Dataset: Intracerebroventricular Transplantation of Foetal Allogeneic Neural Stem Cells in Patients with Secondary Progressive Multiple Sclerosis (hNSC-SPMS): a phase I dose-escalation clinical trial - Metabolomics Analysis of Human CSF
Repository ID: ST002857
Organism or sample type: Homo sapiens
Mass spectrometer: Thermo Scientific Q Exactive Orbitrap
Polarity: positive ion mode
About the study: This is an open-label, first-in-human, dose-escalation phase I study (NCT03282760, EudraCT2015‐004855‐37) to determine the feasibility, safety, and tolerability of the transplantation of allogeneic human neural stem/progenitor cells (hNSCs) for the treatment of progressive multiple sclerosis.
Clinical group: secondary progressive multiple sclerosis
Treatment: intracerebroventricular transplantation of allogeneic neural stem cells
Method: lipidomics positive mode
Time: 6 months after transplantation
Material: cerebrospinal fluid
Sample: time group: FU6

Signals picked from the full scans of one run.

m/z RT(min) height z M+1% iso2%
253.1289 0.11 1.2e4 - - -
344.9845 0.17 1.5e5 - - -
239.1490 0.19 2.1e5 - - -
252.9170 0.19 1.6e5 - - -
212.8390 0.19 1.6e5 - - -
502.7466 0.22 2.7e5 - - -
318.8608 0.22 2.6e5 - - -
294.8163 0.22 2.6e5 - - -
320.8577 0.22 2.5e5 - - -
273.1307 0.22 2.1e5 - - -
584.7497 0.22 2.1e5 - - -
458.8227 0.22 2.0e5 - - -
172.1332 0.22 1.8e5 - - -
413.0051 0.22 1.7e5 - - -
500.7497 0.22 1.5e5 - - -
585.8362 0.22 1.5e5 - - -
400.8896 0.24 2.5e5 - - -
524.7941 0.24 2.5e5 - - -
442.7913 0.24 2.0e5 - - -
518.8041 0.24 2.0e5 - - -
666.7532 0.24 1.9e5 - - -
329.0070 0.24 1.9e5 - - -
478.7025 0.24 1.6e5 - - -
525.8811 0.24 1.6e5 - - -
258.9801 0.26 2.7e5 - - -
316.9387 0.26 2.4e5 - - -
436.8007 0.28 2.7e5 - - -
506.6266 0.28 2.7e5 - - -
564.7829 0.28 2.6e5 - - -
816.6678 0.28 2.6e5 - - -
274.7916 0.28 2.6e5 - - -
674.7087 0.28 2.6e5 - - -
710.6201 0.28 2.4e5 - - -
250.9201 0.28 2.4e5 - - -
412.7564 0.28 2.0e5 - - -
151.0478 0.28 2.0e5 - - -
756.7097 0.28 1.9e5 - - -
450.8374 0.28 1.8e5 - - -
214.8362 0.28 1.7e5 - - -
388.9608 0.28 1.4e5 - - -
692.8777 0.30 2.7e5 - - -
866.7534 0.30 2.6e5 - - -
438.9708 0.30 2.2e5 - - -
487.1094 0.30 2.1e5 - - -
506.8251 0.30 2.1e5 - - -
832.8391 0.30 2.1e5 - - -
970.8037 0.30 2.0e5 - - -
922.7145 0.30 2.0e5 - - -
540.8513 0.30 1.9e5 - - -
306.9065 0.30 1.9e5 - - -
924.7116 0.30 1.7e5 - - -
438.7979 0.30 1.6e5 - - -
393.2094 0.30 1.5e5 - - -
948.7564 0.30 1.5e5 - - -
600.8071 0.30 1.4e5 - - -
165.0135 0.30 1.4e5 - - -
622.8532 0.30 1.3e5 - - -
912.8450 0.32 2.7e5 - - -
207.0144 0.32 2.6e5 - - -
312.9882 0.32 2.6e5 - - -
606.7969 0.32 2.4e5 - - -
772.8014 0.32 2.4e5 - - -
275.1464 0.32 2.3e5 - - -
152.0222 0.32 2.3e5 - - -
910.8470 0.32 2.2e5 - - -
542.8486 0.32 2.1e5 - - -
934.8924 0.32 2.1e5 - - -
520.9739 0.32 2.1e5 - - -
528.7882 0.32 2.0e5 - - -
402.8867 0.32 1.9e5 - - -
277.1047 0.32 1.9e5 - - -
404.8577 0.32 1.9e5 - - -
247.1151 0.32 1.8e5 - - -
484.8640 0.32 1.7e5 - - -
566.8932 0.32 1.6e5 - - -
495.0079 0.32 1.6e5 - - -
482.8671 0.32 1.6e5 - - -
748.7567 0.32 1.4e5 - - -
306.8236 0.32 1.4e5 - - -
820.8899 0.34 2.7e5 - - -
389.0407 0.34 2.7e5 - - -
608.7943 0.34 2.7e5 - - -
564.8955 0.34 2.6e5 - - -
384.8322 0.34 2.6e5 - - -
936.8901 0.34 2.5e5 - - -
690.7977 0.34 2.3e5 - - -
426.9308 0.34 2.2e5 - - -
627.0212 0.34 2.0e5 - - -
634.9191 0.34 1.9e5 - - -
195.0876 0.34 1.9e5 - - -
162.0501 0.34 1.7e5 - - -
399.1777 0.34 1.6e5 - - -
342.9308 0.34 1.5e5 - - -
286.9432 0.34 1.5e5 - - -
470.8296 0.34 1.5e5 - - -
534.9895 0.36 2.7e5 - - -
368.9463 0.36 2.7e5 - - -
231.6638 0.36 2.7e5 - - -
924.9409 0.36 2.6e5 - - -
694.9842 0.36 2.6e5 - - -
